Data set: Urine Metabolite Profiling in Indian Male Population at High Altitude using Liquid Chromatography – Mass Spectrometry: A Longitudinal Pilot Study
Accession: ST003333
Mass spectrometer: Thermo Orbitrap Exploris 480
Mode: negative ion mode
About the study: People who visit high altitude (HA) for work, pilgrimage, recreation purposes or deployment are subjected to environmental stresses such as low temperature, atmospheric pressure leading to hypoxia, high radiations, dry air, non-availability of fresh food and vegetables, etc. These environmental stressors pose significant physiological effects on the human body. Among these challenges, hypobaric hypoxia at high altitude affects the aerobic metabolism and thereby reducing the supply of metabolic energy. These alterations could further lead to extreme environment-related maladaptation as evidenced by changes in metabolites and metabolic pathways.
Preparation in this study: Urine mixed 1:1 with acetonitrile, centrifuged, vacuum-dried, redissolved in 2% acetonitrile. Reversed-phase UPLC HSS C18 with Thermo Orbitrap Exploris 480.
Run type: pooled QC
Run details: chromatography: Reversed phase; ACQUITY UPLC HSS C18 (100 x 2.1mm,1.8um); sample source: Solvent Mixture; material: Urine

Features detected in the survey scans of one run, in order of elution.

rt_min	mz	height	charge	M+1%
11.46	144.923	3.1e6	-	-
11.53	128.035	2.6e6	-	-
11.58	100.933	1.4e7	-	-
11.58	115.920	7.0e6	-	-
11.63	128.035	2.6e6	-	-
11.64	116.928	2.3e6	-	-
11.66	100.933	1.3e7	-	-
11.68	212.978	4.4e6	-	-
11.68	128.035	2.6e6	-	-
11.69	178.050	1.4e7	-	-
11.74	128.035	2.4e6	-	-
11.77	128.035	2.5e6	-	-
11.81	115.921	6.1e6	-	-
11.82	136.891	2.8e6	-	-
11.82	128.035	2.5e6	-	-
11.84	144.923	2.5e6	-	-
11.87	128.035	2.4e6	-	-
11.89	136.891	2.5e6	-	-
11.90	100.933	1.1e7	-	-
11.97	100.933	1.2e7	-	-
11.97	144.923	2.5e6	-	-
12.00	115.920	5.8e6	-	-
12.08	100.933	1.1e7	-	-
12.10	136.891	2.1e6	-	-
12.15	112.985	4.7e6	-	-
12.18	115.920	5.3e6	-	-
12.20	144.923	2.4e6	-	-
12.21	128.035	2.6e6	-	-
12.28	100.933	9.5e6	-	-
12.41	208.072	2.3e6	-	-
12.49	112.985	4.6e6	-	-
12.55	124.955	1.8e6	-	-
12.60	178.050	1.2e7	-	-
12.60	195.810	6.5e6	-	-
12.62	197.807	8.6e6	-	-
12.62	100.933	7.9e6	-	-
12.62	115.920	4.0e6	-	-
12.62	128.035	2.5e6	-	-
12.73	115.920	3.8e6	-	-
12.80	115.920	3.7e6	-	-
12.96	134.894	2.3e6	-	-
12.98	115.920	3.2e6	-	-
13.13	124.955	1.8e6	-	-
13.14	128.035	2.3e6	-	-
13.18	195.810	5.9e6	-	-
13.19	162.838	2.1e6	-	-
13.21	134.894	2.1e6	-	-
13.24	112.985	3.9e6	-	-
13.28	100.933	5.4e6	-	-
13.33	115.920	2.3e6	-	-
13.34	124.955	1.8e6	-	-
13.37	132.867	3.2e6	-	-
13.47	208.072	2.6e6	1	11
13.47	162.838	1.8e6	-	-
13.49	178.050	1.1e7	-	-
13.49	195.810	4.8e6	-	-
13.49	115.920	2.8e6	-	-
13.54	115.920	2.5e6	-	-
13.60	124.955	1.8e6	-	-
13.62	197.807	6.2e6	-	-
13.62	195.810	4.6e6	-	-
13.62	162.838	2.4e6	-	-
13.72	162.838	2.3e6	-	-
13.72	115.920	1.9e6	-	-
13.77	195.810	3.9e6	-	-
13.88	162.838	2.4e6	-	-
14.02	123.902	2.2e6	-	-
14.08	112.985	1.4e7	-	-
14.08	128.035	9.5e6	-	-
14.08	126.031	6.8e6	-	-
14.08	134.866	6.7e6	-	-
14.08	236.007	4.3e6	-	-
14.08	102.957	3.3e6	-	-
14.08	180.972	2.2e6	-	-
14.08	316.873	1.9e6	-	-
14.10	336.857	1.2e7	-	-
14.10	180.899	1.1e7	-	-
14.10	338.858	1.1e7	-	-
14.10	136.863	9.9e6	-	-
14.10	102.949	8.4e6	-	-
14.10	326.829	4.9e6	-	-
14.10	231.931	3.8e6	-	-
14.10	258.915	3.7e6	-	-
14.10	182.896	3.4e6	-	-
14.10	146.923	3.2e6	-	-
14.10	102.933	3.1e6	-	-
14.10	362.874	2.5e6	-	-
14.10	349.866	2.4e6	-	-
14.10	138.860	2.2e6	-	-
14.12	136.909	6.3e6	-	-
14.12	126.881	4.5e6	-	-
14.12	170.870	4.4e6	-	-
14.12	170.833	4.1e6	-	-
14.12	172.867	3.3e6	-	-
14.12	512.996	3.1e6	-	-
14.12	128.878	3.0e6	-	-
14.12	187.941	2.4e6	-	-
14.12	138.906	2.1e6	-	-
14.12	168.836	2.0e6	-	-
14.12	226.388	1.9e6	-	-
14.12	143.938	1.8e6	-	-
14.12	235.925	1.8e6	-	-
14.13	379.120	1.2e7	1	23
14.13	128.035	1.2e7	-	-
14.13	459.077	5.5e6	1	23
14.13	151.061	3.7e6	-	-
14.13	233.066	2.1e6	2	32
14.13	145.930	2.0e6	-	-
14.13	166.832	1.8e6	-	-
14.15	245.066	8.7e6	-	-
14.15	201.801	6.0e6	-	-
14.15	255.821	5.5e6	-	-
14.15	257.818	5.3e6	-	-
14.15	126.031	5.2e6	-	-
14.15	219.845	3.6e6	-	-
14.15	158.846	3.2e6	-	-
14.15	449.129	2.6e6	1	27
14.15	221.842	2.5e6	-	-
14.15	254.071	1.8e6	-	-
14.15	230.038	1.7e6	-	-
14.16	112.051	2.3e6	-	-
14.16	151.007	2.2e6	-	-
14.16	259.815	2.1e6	-	-
14.18	119.035	4.6e6	-	-
14.18	134.061	3.6e6	-	-
14.18	147.029	2.1e6	-	-
14.21	201.112	3.5e6	-	-
14.21	181.071	2.3e6	-	-
14.21	225.112	1.8e6	-	-
14.23	125.873	2.8e6	-	-
14.23	129.019	2.7e6	-	-
14.23	173.081	2.4e6	-	-
14.23	227.128	2.2e6	-	-
14.25	201.801	1.6e7	-	-
14.25	126.031	7.2e6	-	-
14.25	193.815	7.2e6	-	-
14.25	205.839	5.2e6	-	-
14.25	247.072	2.5e6	-	-
14.25	163.846	2.4e6	-	-
14.25	209.833	2.0e6	-	-
14.25	127.870	1.9e6	-	-
14.25	161.045	1.9e6	-	-
14.26	207.836	5.5e6	-	-
14.26	199.097	3.5e6	-	-
14.26	117.928	2.4e6	-	-
14.26	161.849	2.4e6	-	-
14.28	100.933	1.8e6	-	-
14.30	128.035	8.9e6	-	-
14.30	196.811	2.6e6	-	-
14.31	177.040	2.0e6	-	-
14.33	127.015	3.6e6	-	-
14.36	159.066	1.9e6	-	-
14.39	179.071	4.0e6	-	-
14.41	128.035	8.3e6	-	-
14.44	187.097	3.9e6	-	-
14.44	151.061	2.5e6	1	6
14.46	119.035	4.6e6	-	-
14.47	127.015	3.5e6	-	-
14.49	187.097	4.3e6	-	-
14.49	151.061	2.2e6	-	-
14.52	201.801	8.0e6	-	-
14.52	129.019	1.9e6	-	-
14.56	269.150	2.4e6	-	-
14.57	126.031	6.1e6	-	-
14.57	112.985	2.6e6	-	-
14.59	134.061	2.3e6	-	-
14.60	201.801	6.8e6	-	-
14.60	193.815	3.0e6	-	-
14.62	199.097	2.1e6	-	-
14.64	187.097	3.8e6	-	-
14.64	179.054	3.3e6	-	-
14.64	151.061	2.6e6	-	-
14.64	159.066	2.1e6	-	-
14.64	173.081	1.9e6	-	-
14.65	128.035	6.6e6	-	-
14.69	173.081	2.0e6	-	-
14.73	160.841	6.7e6	-	-
14.73	179.054	3.4e6	-	-
14.80	128.035	6.6e6	-	-
14.80	127.015	2.9e6	-	-
14.80	199.097	1.9e6	-	-
14.85	128.035	6.6e6	-	-
14.85	187.097	3.4e6	-	-
14.85	127.015	3.0e6	-	-
14.86	119.035	4.5e6	-	-
14.90	112.985	2.4e6	-	-
14.95	179.054	3.7e6	-	-
14.95	127.015	3.0e6	-	-
14.95	193.815	2.9e6	-	-
14.95	151.061	2.3e6	-	-
14.95	159.066	1.8e6	-	-
14.96	128.035	7.5e6	-	-
14.96	126.031	6.4e6	-	-
14.99	187.097	3.3e6	-	-
15.04	129.019	2.0e6	-	-
15.08	112.985	2.4e6	-	-
15.11	201.801	5.9e6	-	-
15.11	127.015	2.9e6	-	-
15.14	119.035	4.3e6	-	-
15.16	128.035	6.4e6	-	-
15.16	187.097	3.1e6	-	-
15.16	134.061	2.6e6	-	-
15.16	173.081	1.9e6	-	-
15.17	127.015	2.8e6	-	-
15.19	160.841	5.6e6	-	-
15.21	126.031	6.4e6	-	-
15.22	119.035	4.5e6	-	-
15.22	193.815	2.8e6	-	-
15.26	112.985	2.5e6	1	4
15.30	128.035	6.6e6	-	-
15.30	119.035	4.4e6	-	-
15.30	173.081	1.8e6	-	-
15.32	179.054	3.1e6	-	-
15.32	134.061	2.5e6	-	-
15.32	159.066	1.8e6	-	-
15.42	126.031	6.6e6	-	-
15.43	119.035	4.1e6	-	-
15.43	127.015	2.9e6	-	-
15.48	201.801	5.5e6	-	-
15.52	201.112	1.9e6	-	-
15.55	134.061	2.3e6	-	-
15.61	112.985	2.5e6	-	-
15.61	134.061	2.3e6	-	-
15.63	187.097	2.5e6	-	-
15.65	112.985	2.4e6	-	-
15.68	160.841	6.4e6	-	-
15.68	201.801	6.0e6	-	-
15.68	179.054	3.3e6	-	-
15.70	193.815	2.6e6	-	-
15.74	126.031	6.3e6	-	-
15.74	179.054	3.3e6	-	-
15.78	134.061	2.1e6	-	-
15.79	126.031	6.4e6	-	-
15.79	201.801	5.4e6	-	-
15.87	134.061	2.3e6	-	-
15.89	126.031	6.5e6	-	-
15.91	112.985	2.7e6	-	-
15.92	160.841	6.1e6	-	-
